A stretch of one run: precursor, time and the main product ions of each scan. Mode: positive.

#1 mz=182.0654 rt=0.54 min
87.0431 11
119.0691 13
136.0756 13
141.9579 11
147.0675 15
159.9718 25
165.0743 28
167.0487 15
177.9811 10
182.0663 100

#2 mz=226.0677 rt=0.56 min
101.0685 22
119.0646 24
120.0850 22
126.0492 52
138.0523 19
178.9781 22
198.0770 22
204.9786 34
208.0991 36
226.0664 100

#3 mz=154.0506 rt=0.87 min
125.0753 7
131.9512 8
137.0749 7
154.0487 100

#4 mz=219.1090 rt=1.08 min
87.0422 58
90.0563 82
112.0716 53
175.0615 84
187.0480 62
190.9721 71
195.0191 76
203.0591 62
213.0026 53
217.1018 100

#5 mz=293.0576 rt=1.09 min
159.0298 8
177.0438 13
195.0525 12
221.0720 15
227.0127 7
247.0515 23
248.0523 9
265.0595 100
267.0416 9
293.0541 15

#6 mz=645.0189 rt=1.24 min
350.7744 39
498.7622 34
500.2688 37
501.1798 50
515.8022 44
522.9553 35
536.0997 50
541.2928 40
583.9500 39
645.0202 100

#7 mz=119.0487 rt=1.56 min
86.0026 35
94.9450 22
106.9768 22
119.0505 100

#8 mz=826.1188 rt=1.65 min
188.0730 25
205.0903 13
292.9482 10
310.9303 11
432.0182 10
466.8963 12
477.9979 25
495.2822 11
594.3703 11
622.0300 100

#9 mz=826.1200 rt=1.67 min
146.0612 9
183.9574 10
188.0723 39
205.0960 36
283.0412 10
473.3891 10
558.0206 16
622.0319 100
623.0224 18
760.7441 13

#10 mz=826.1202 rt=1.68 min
146.0565 14
188.0708 16
204.9731 8
205.0960 32
206.0993 10
455.6584 9
475.9937 16
539.9996 9
622.0214 100
623.0288 10

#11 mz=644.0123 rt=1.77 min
304.0796 5
343.0484 6
358.7426 7
499.9089 8
500.4865 8
525.9819 6
573.9942 9
641.0011 31
641.4901 7
644.0125 100

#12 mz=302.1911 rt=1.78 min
81.0658 15
89.0608 12
95.0861 13
102.0915 100
121.0285 11
123.1174 11
159.1208 17
245.0090 11
278.0046 18
284.9200 17

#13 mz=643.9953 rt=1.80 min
121.0280 68
289.9448 32
345.0467 31
360.8975 31
488.0408 43
491.0447 41
498.9338 29
538.5159 41
549.1093 35
641.5038 100

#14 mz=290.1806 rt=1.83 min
89.0734 51
100.0209 63
101.0608 96
144.1055 59
147.0126 78
175.1174 63
189.1263 100
210.0916 53
265.9062 65
278.9369 59

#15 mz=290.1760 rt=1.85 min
83.0554 19
101.0584 25
102.0622 20
165.0585 19
172.1009 20
188.9794 15
230.0553 22
245.1416 15
262.9989 14
290.1799 100

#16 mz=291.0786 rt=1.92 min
151.0237 10
163.0263 8
189.1227 8
227.1960 8
268.9357 8
271.1078 10
274.0809 10
289.0923 29
289.1764 33
291.0817 100

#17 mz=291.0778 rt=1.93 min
97.9935 10
107.9544 10
133.0137 12
172.0923 11
177.0412 20
219.0301 10
231.0973 10
265.0983 14
289.0891 100
289.1723 16

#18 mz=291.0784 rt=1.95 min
107.0673 5
109.0720 5
116.0694 6
151.0268 7
195.0553 16
231.0813 9
233.0785 5
245.1071 6
249.0453 8
289.0910 100

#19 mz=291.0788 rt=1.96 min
125.9952 7
133.0182 8
177.0444 12
179.0852 7
231.0823 14
239.0820 7
259.0037 7
289.0863 100
289.1740 9
291.0820 88

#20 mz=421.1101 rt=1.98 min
110.9675 11
148.0888 10
164.0949 14
194.9401 12
327.0883 11
327.9782 11
359.2177 11
401.0762 10
419.1843 12
421.1099 100

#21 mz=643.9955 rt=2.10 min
167.1147 100
276.0295 62
280.1155 74
361.2221 67
441.0683 90
516.0640 64
518.0469 87
591.6555 95
602.0181 69
641.2151 67

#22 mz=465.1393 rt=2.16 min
147.1175 9
203.0525 8
204.1134 11
227.0211 8
288.1486 8
312.1208 16
330.9959 8
352.1223 9
427.1039 8
465.1383 100

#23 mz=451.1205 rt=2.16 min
97.0277 8
149.9480 6
179.0789 7
261.0929 7
328.1756 7
337.0180 6
387.0705 6
435.1044 9
441.2160 6
451.1247 100

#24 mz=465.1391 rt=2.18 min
155.0612 15
157.0603 10
211.0274 10
251.0802 10
252.0505 10
343.0416 10
380.0714 13
416.9870 10
417.0712 10
465.1351 100

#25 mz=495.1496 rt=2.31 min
180.0993 12
230.0856 6
237.0676 5
261.0931 5
364.1402 5
375.2016 19
411.0052 5
416.1955 8
424.0714 5
495.1483 100

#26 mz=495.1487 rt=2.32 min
158.1208 6
180.0477 4
180.1006 15
203.0704 3
239.0936 5
337.1575 5
375.2000 9
415.2162 4
422.2054 3
495.1479 100

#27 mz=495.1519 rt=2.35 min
182.0952 9
183.0765 21
185.0768 8
194.0791 8
204.0844 8
293.0613 9
333.0755 8
400.0338 7
406.0952 8
495.1466 100

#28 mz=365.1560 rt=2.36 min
168.0651 3
182.0797 11
183.0784 2
259.0844 2
275.1098 3
299.0508 2
339.2206 3
346.1673 5
363.1617 25
365.1562 100

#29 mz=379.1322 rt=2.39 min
251.0782 3
261.1278 2
277.0952 3
319.1343 20
320.1398 2
377.1411 100
379.1337 45

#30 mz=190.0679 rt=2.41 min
103.0430 4
133.0130 3
139.0511 15
144.0410 4
148.0540 8
152.0587 3
160.0695 3
161.0652 19
163.0352 3
190.0674 100

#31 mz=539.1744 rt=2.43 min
144.0852 3
255.0726 4
303.1179 3
346.9662 3
369.0417 3
391.1913 3
419.2261 14
438.2417 4
537.1968 5
539.1728 100

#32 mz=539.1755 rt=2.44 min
181.1082 3
182.0855 4
195.0583 3
372.9850 3
419.2185 13
420.2320 4
421.2383 4
459.2132 4
537.2335 4
539.1735 100

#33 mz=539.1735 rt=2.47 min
148.0612 6
368.9901 6
388.1421 6
419.1623 6
419.2241 13
437.2228 8
451.0952 8
490.6677 9
520.2003 7
539.1720 100

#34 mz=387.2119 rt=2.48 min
111.0536 7
130.9330 7
133.0851 8
157.0562 8
213.1619 7
227.1058 6
295.1244 8
302.8177 6
371.2330 16
387.2138 100

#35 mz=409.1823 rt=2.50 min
129.0538 2
261.1368 2
277.2247 2
289.9979 2
294.1384 2
343.9370 2
390.1471 2
407.1369 4
407.1881 48
409.1837 100

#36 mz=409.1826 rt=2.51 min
200.0841 1
217.1117 1
251.0771 1
273.1535 1
275.8966 1
277.1241 1
321.1169 1
349.1837 3
407.1888 29
409.1833 100

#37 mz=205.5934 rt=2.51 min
126.0453 17
139.0525 21
145.0184 12
148.0571 13
161.0662 78
163.0294 18
174.0764 8
181.0426 17
183.0788 100
189.0440 15

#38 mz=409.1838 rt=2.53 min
349.1838 11
350.1859 2
407.1890 100
409.1888 8

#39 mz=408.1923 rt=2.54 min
349.1832 50
350.1860 10
408.1921 100

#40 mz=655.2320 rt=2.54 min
89.0585 7
103.0386 14
133.0864 14
147.0653 3
156.0121 13
177.1119 5
235.1182 5
271.0320 20
385.2063 100
386.2097 15

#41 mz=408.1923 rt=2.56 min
349.1828 48
350.1864 7
408.1919 100

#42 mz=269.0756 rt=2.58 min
92.0487 24
105.0702 21
108.0404 21
121.0227 32
130.0294 78
156.0108 100
164.0490 38
177.0191 23
186.0484 40
195.0471 93

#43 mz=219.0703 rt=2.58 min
117.0388 9
133.0360 10
139.0530 16
148.0545 9
159.1594 9
168.0572 22
181.0459 14
190.0669 79
200.0937 9
219.0704 100

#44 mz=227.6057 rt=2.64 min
110.0946 11
139.0541 19
145.0173 23
161.0650 69
163.0287 43
181.0411 21
183.0795 46
189.0415 18
205.0918 100
207.0533 48

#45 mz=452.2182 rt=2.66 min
393.2092 61
394.2144 9
452.2184 100

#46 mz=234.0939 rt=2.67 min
139.0504 6
148.0583 5
155.0475 7
161.0639 36
174.0744 12
181.0366 4
183.0776 13
190.0640 4
205.0932 16
234.0940 100

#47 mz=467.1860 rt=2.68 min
349.1842 3
407.1902 18
408.1903 3
465.1941 100
467.1918 11

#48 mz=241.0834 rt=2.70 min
139.0511 15
146.0410 13
155.0467 12
161.0665 13
168.0538 30
181.0662 10
183.0800 10
203.0765 10
212.0785 15
241.0853 100

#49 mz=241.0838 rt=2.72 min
119.0861 13
146.0419 16
155.0462 9
168.0541 23
179.1122 9
181.0633 9
207.0495 13
223.0852 11
225.1082 20
241.0838 100

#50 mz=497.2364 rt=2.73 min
177.1176 1
247.0447 1
249.0650 1
265.1014 1
299.0180 1
367.0613 1
411.1348 1
495.1558 1
495.2433 21
497.2355 100

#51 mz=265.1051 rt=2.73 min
158.9966 8
161.0644 7
185.0623 7
192.0602 8
229.1279 8
231.0580 7
246.1375 8
247.1305 9
247.1646 9
265.1014 100

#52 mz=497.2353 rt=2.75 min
279.0290 1
437.2321 5
495.2421 43
497.2362 100

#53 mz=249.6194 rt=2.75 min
145.0181 26
161.0648 50
163.0277 31
181.0372 24
183.0784 60
189.0424 30
205.0927 62
207.0541 72
227.1038 100
233.0688 42

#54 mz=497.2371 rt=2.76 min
437.2363 12
438.2380 3
495.2412 100
497.2429 8

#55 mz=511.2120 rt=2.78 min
393.2076 5
451.2149 13
452.2164 3
509.2206 100
511.2128 30

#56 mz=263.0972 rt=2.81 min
139.0519 16
146.0406 15
161.0620 13
168.0520 12
177.0542 11
181.0622 10
190.0654 12
203.0803 12
251.0873 9
263.0957 100

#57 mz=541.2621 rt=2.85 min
481.2621 14
482.2638 3
539.2670 100
541.2648 16

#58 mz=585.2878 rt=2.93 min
525.2892 17
526.2908 4
583.2925 100
585.2896 61

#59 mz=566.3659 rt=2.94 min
87.0442 3
89.0603 27
133.0858 32
177.1125 14
221.1384 4
547.3331 60
548.3370 18
549.3411 5
564.3589 100
566.3687 5

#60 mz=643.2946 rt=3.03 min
164.0731 2
347.1536 3
525.2902 7
583.2949 14
584.3011 6
641.2991 100
643.2985 21

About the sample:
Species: Homo sapiens
Acquired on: maXis impact HD
Study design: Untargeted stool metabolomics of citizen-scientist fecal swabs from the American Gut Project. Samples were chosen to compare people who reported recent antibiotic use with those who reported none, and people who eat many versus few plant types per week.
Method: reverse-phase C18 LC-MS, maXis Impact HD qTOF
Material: stool (fecal swab)
Extract: 90% ethanol-water
Study: American Gut Phase 1 - Metabolomics
Repository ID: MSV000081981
